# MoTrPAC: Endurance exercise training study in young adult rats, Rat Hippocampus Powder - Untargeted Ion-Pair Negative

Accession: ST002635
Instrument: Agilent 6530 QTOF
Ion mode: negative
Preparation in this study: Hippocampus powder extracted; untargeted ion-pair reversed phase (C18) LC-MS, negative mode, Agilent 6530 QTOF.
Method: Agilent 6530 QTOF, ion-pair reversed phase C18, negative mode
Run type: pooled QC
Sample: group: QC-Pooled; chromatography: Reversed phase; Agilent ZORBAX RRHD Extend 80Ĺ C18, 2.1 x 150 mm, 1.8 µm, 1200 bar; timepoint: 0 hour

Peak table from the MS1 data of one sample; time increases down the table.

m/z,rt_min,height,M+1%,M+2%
867.006,8.02,1.6e3,-,-
826.012,8.02,1.6e3,-,-
444.994,8.02,1.4e3,-,-
913.568,8.02,1.4e3,-,-
1135.064,8.02,1.1e3,-,-
985.088,8.02,1.1e3,-,-
957.924,8.02,1.0e3,-,-
533.016,8.02,1.0e3,-,-
434.050,8.02,1.0e3,-,-
1112.094,8.04,3.7e3,40,-
1084.092,8.04,2.8e3,44,-
461.954,8.04,2.6e3,-,-
541.997,8.04,1.8e3,-,-
1076.594,8.04,1.5e3,99,-
1102.588,8.04,1.5e3,93,-
554.006,8.04,1.3e3,-,-
776.008,8.04,1.1e3,-,-
984.988,8.07,1.1e3,-,-
717.068,8.08,2.5e3,-,-
826.048,8.08,2.0e3,-,-
1126.114,8.08,1.9e3,-,-
785.039,8.08,1.5e3,-,-
1193.117,8.08,1.2e3,-,-
763.061,8.10,2.6e3,-,-
833.059,8.10,2.5e3,32,-
917.042,8.10,2.2e3,-,-
811.038,8.10,1.8e3,-,-
1148.099,8.10,1.7e3,-,-
852.041,8.10,1.4e3,-,-
1084.131,8.10,1.3e3,-,-
542.020,8.10,1.1e3,-,-
791.050,8.10,1.1e3,-,-
911.025,8.10,1.1e3,-,-
721.055,8.13,1.2e3,-,-
699.074,8.17,1.5e3,-,-
143.991,8.22,1.1e3,-,-
59.015,8.27,1.3e3,-,-
505.001,8.27,1.0e3,-,-
422.998,8.28,1.3e3,-,-
513.255,8.32,1.4e3,-,-
115.921,8.32,1.1e3,-,-
587.002,8.33,1.3e3,-,-
658.260,8.33,1.0e3,-,-
643.251,8.37,1.2e3,-,-
434.070,8.37,1.1e3,-,-
130.944,8.40,1.9e3,-,-
116.929,8.40,1.2e3,-,-
473.260,8.43,1.7e3,-,-
1065.170,8.48,4.9e3,-,-
1081.139,8.48,3.7e3,-,-
526.028,8.48,3.3e3,-,-
816.048,8.48,3.0e3,-,-
670.093,8.48,2.8e3,-,-
1163.103,8.48,2.6e3,-,-
897.119,8.48,1.8e3,-,-
1102.119,8.48,1.6e3,-,-
953.148,8.48,1.4e3,-,-
576.075,8.48,1.3e3,-,-
1087.151,8.48,1.3e3,-,-
466.012,8.48,1.3e3,-,-
1070.150,8.50,4.7e3,-,-
889.133,8.50,2.7e3,-,-
461.997,8.50,2.3e3,-,-
1098.100,8.50,2.1e3,-,-
63.616,8.50,1.9e3,-,-
61.855,8.50,1.7e3,-,-
56.246,8.50,1.5e3,-,-
443.985,8.50,1.4e3,-,-
81.753,8.50,1.4e3,-,-
82.825,8.50,1.3e3,-,-
1059.158,8.52,4.1e3,43,-
60.117,8.52,3.4e3,-,-
61.617,8.52,3.3e3,-,-
61.113,8.52,2.9e3,-,-
59.853,8.52,2.5e3,-,-
707.136,8.52,2.5e3,-,-
80.506,8.52,2.3e3,-,-
885.625,8.52,2.1e3,-,-
81.812,8.52,2.0e3,-,-
89.745,8.52,1.8e3,-,-
91.699,8.52,1.8e3,-,-
81.871,8.52,1.8e3,-,-
80.684,8.52,1.7e3,-,-
103.610,8.52,1.6e3,-,-
124.310,8.52,1.6e3,-,-
1054.198,8.52,1.6e3,-,-
688.507,8.52,1.5e3,-,-
107.575,8.52,1.5e3,-,-
102.041,8.52,1.5e3,-,-
125.728,8.52,1.4e3,-,-
61.273,8.52,1.4e3,-,-
106.379,8.52,1.4e3,-,-
1013.164,8.52,1.3e3,-,-
80.743,8.52,1.2e3,-,-
76.085,8.52,1.1e3,-,-
458.069,8.52,1.0e3,-,-
60.010,8.53,3.8e3,-,-
59.880,8.53,3.8e3,-,-
1056.185,8.53,3.6e3,-,-
59.907,8.53,3.1e3,-,-
79.267,8.53,3.1e3,-,-
124.243,8.53,3.1e3,-,-
59.802,8.53,3.0e3,-,-
60.037,8.53,2.9e3,-,-
62.334,8.53,2.8e3,-,-
368.038,8.53,2.8e3,-,-
61.167,8.53,2.8e3,-,-
79.329,8.53,2.5e3,-,-
80.623,8.53,2.5e3,-,-
80.565,8.53,2.5e3,-,-
60.066,8.53,2.4e3,-,-
61.220,8.53,2.4e3,-,-
79.209,8.53,2.3e3,-,-
61.776,8.53,2.3e3,-,-
78.962,8.53,2.3e3,-,-
100.808,8.53,2.2e3,-,-
516.052,8.53,2.1e3,-,-
62.225,8.53,1.8e3,-,-
61.538,8.53,1.8e3,-,-
60.865,8.53,1.7e3,-,-
79.385,8.53,1.6e3,-,-
60.746,8.53,1.6e3,-,-
91.888,8.53,1.6e3,-,-
91.795,8.53,1.6e3,-,-
80.448,8.53,1.5e3,-,-
74.275,8.53,1.4e3,-,-
319.038,8.53,1.4e3,-,-
75.180,8.53,1.4e3,-,-
472.082,8.53,1.2e3,-,-
1140.106,8.53,1.2e3,-,-
100.613,8.53,1.1e3,-,-
61.656,8.53,1.1e3,-,-
61.063,8.55,3.6e3,-,-
61.011,8.55,2.3e3,-,-
89.650,8.55,1.7e3,-,-
1077.181,8.55,1.6e3,-,-
63.402,8.55,1.5e3,-,-
211.004,8.55,1.4e3,-,-
64.584,8.55,1.4e3,-,-
62.493,8.55,1.2e3,-,-
1066.170,8.55,1.2e3,-,-
61.907,8.55,1.2e3,-,-
62.972,8.55,1.2e3,-,-
884.286,8.55,1.1e3,-,-
108.729,8.55,1.1e3,-,-
61.697,8.57,3.5e3,-,-
888.632,8.57,3.1e3,-,-
63.455,8.57,3.0e3,-,-
1059.657,8.57,2.6e3,-,-
62.279,8.57,2.1e3,-,-
63.293,8.57,2.1e3,-,-
102.174,8.57,1.9e3,-,-
793.045,8.57,1.8e3,-,-
666.105,8.57,1.7e3,-,-
63.133,8.57,1.5e3,-,-
63.506,8.57,1.4e3,-,-
710.128,8.57,1.4e3,-,-
60.826,8.57,1.3e3,-,-
65.397,8.57,1.3e3,-,-
81.989,8.57,1.3e3,-,-
507.017,8.57,1.3e3,-,-
52.928,8.57,1.3e3,-,-
127.431,8.57,1.3e3,-,-
1099.102,8.57,1.2e3,-,-
63.561,8.57,1.1e3,-,-
63.080,8.57,1.1e3,-,-
51.229,8.57,1.1e3,-,-
1096.102,8.58,4.8e3,33,-
1070.651,8.58,3.4e3,-,-
899.624,8.58,3.3e3,84,-
896.616,8.58,3.2e3,-,-
1160.139,8.58,3.2e3,47,-
797.104,8.58,2.3e3,39,-
1071.152,8.58,2.1e3,-,-
886.126,8.58,1.7e3,-,-
749.040,8.58,1.7e3,-,-
93.862,8.58,1.7e3,-,-
63.535,8.58,1.5e3,-,-
54.576,8.58,1.3e3,-,-
67.033,8.58,1.3e3,-,-
926.333,8.58,1.0e3,-,-
813.073,8.60,4.9e3,40,-
1081.640,8.60,3.4e3,-,-
794.060,8.60,2.7e3,52,-
1182.120,8.60,2.6e3,43,-
1082.140,8.60,2.1e3,-,-
1118.083,8.60,1.9e3,-,-
1092.131,8.60,1.9e3,67,-
809.058,8.60,1.8e3,-,-
942.110,8.60,1.6e3,80,-
410.052,8.60,1.4e3,-,-
907.608,8.60,1.3e3,81,-
753.057,8.60,1.2e3,-,-
606.085,8.62,3.8e3,-,-
1106.125,8.62,2.8e3,44,-
819.086,8.62,2.6e3,-,-
535.019,8.62,2.4e3,-,-
710.119,8.62,1.9e3,-,-
822.061,8.62,1.6e3,32,-
718.108,8.62,1.3e3,-,-
